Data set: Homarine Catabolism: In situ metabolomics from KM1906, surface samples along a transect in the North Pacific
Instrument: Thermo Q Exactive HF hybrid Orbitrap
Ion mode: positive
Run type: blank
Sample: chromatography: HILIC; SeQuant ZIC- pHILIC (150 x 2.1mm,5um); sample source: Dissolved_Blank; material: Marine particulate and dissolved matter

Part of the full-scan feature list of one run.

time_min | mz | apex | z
8.42 | 152.057 | 2.3e4 | -
8.42 | 167.082 | 1.8e4 | -
8.44 | 206.045 | 7.0e4 | 1
8.44 | 154.057 | 6.2e4 | -
8.44 | 148.039 | 3.9e4 | -
8.44 | 138.028 | 3.6e4 | -
8.44 | 134.081 | 2.5e4 | -
8.44 | 199.018 | 2.5e4 | -
8.44 | 354.994 | 1.8e4 | -
8.45 | 164.046 | 7.8e4 | -
8.45 | 207.040 | 2.7e4 | -
8.45 | 132.066 | 2.5e4 | -
8.45 | 310.071 | 2.1e4 | -
8.45 | 174.113 | 1.9e4 | -
8.45 | 234.134 | 1.8e4 | -
8.45 | 165.139 | 1.7e4 | -
8.45 | 708.512 | 1.7e4 | -
8.47 | 354.051 | 5.6e4 | -
8.47 | 276.128 | 2.1e4 | -
8.47 | 179.064 | 2.0e4 | -
8.47 | 343.155 | 1.7e4 | -
8.49 | 337.983 | 5.0e4 | -
8.49 | 156.051 | 3.6e4 | -
8.49 | 144.063 | 2.5e4 | -
8.49 | 121.040 | 1.8e4 | -
8.49 | 243.207 | 1.8e4 | -
8.50 | 258.118 | 3.0e4 | -
8.50 | 178.061 | 2.7e4 | -
8.50 | 230.065 | 1.8e4 | -
8.50 | 402.885 | 1.8e4 | -
8.50 | 136.062 | 1.8e4 | -
8.50 | 261.144 | 1.8e4 | -
8.52 | 156.038 | 2.1e4 | -
8.52 | 107.086 | 1.7e4 | -
8.52 | 169.061 | 1.6e4 | -
8.53 | 140.871 | 2.4e4 | -
8.53 | 318.939 | 1.9e4 | -
8.53 | 242.045 | 1.8e4 | -
8.53 | 105.034 | 1.6e4 | -
8.55 | 149.035 | 6.9e4 | -
8.55 | 149.971 | 3.1e4 | -
8.55 | 439.891 | 2.4e4 | -
8.55 | 137.082 | 1.7e4 | -
8.55 | 212.165 | 1.6e4 | -
8.56 | 165.924 | 4.1e4 | -
8.56 | 167.922 | 4.0e4 | -
8.56 | 142.869 | 2.2e4 | -
8.58 | 147.973 | 3.8e4 | -
8.58 | 195.088 | 3.2e4 | -
8.58 | 114.055 | 2.5e4 | -
8.58 | 105.068 | 1.9e4 | -
8.58 | 340.349 | 1.6e4 | -
8.59 | 167.045 | 9.4e4 | -
8.59 | 272.092 | 1.6e4 | -
8.61 | 112.040 | 7.1e4 | -
8.61 | 335.986 | 3.9e4 | -
8.61 | 95.019 | 1.9e4 | -
8.61 | 178.108 | 1.9e4 | -
8.64 | 130.050 | 2.8e4 | -
8.64 | 157.097 | 2.5e4 | -
8.64 | 125.082 | 1.7e4 | -
8.66 | 140.054 | 4.6e4 | -
8.66 | 185.068 | 3.3e4 | -
8.66 | 180.102 | 2.3e4 | -
8.66 | 144.081 | 1.6e4 | -
8.67 | 96.056 | 4.8e4 | -
8.67 | 69.045 | 4.8e4 | -
8.67 | 120.056 | 4.2e4 | -
8.67 | 137.057 | 3.4e4 | -
8.67 | 107.061 | 3.4e4 | -
8.67 | 142.050 | 3.3e4 | -
8.67 | 70.041 | 2.2e4 | -
8.67 | 106.066 | 2.2e4 | -
8.67 | 73.040 | 2.1e4 | -
8.67 | 159.023 | 2.1e4 | -
8.67 | 140.082 | 1.8e4 | -
8.67 | 128.144 | 1.8e4 | -
8.69 | 188.071 | 6.2e4 | -
8.69 | 85.052 | 4.3e4 | -
8.69 | 134.071 | 3.8e4 | -
8.69 | 295.072 | 2.3e4 | -
8.69 | 177.066 | 2.0e4 | -
8.69 | 176.032 | 1.9e4 | -
8.69 | 411.057 | 1.9e4 | -
8.69 | 314.147 | 1.6e4 | -
8.70 | 136.040 | 6.7e4 | -
8.70 | 84.081 | 2.2e4 | -
8.70 | 129.066 | 1.8e4 | -
8.70 | 90.056 | 1.6e4 | -
8.72 | 108.045 | 7.5e4 | -
8.72 | 77.039 | 2.7e4 | -
8.72 | 122.060 | 2.3e4 | -
8.72 | 708.512 | 1.6e4 | -
8.73 | 181.061 | 3.1e4 | -
8.73 | 206.097 | 2.2e4 | -
8.73 | 185.165 | 1.6e4 | -
8.75 | 216.095 | 4.4e4 | -
8.75 | 227.287 | 2.2e4 | -
8.75 | 79.125 | 1.8e4 | -
8.75 | 182.048 | 1.7e4 | -
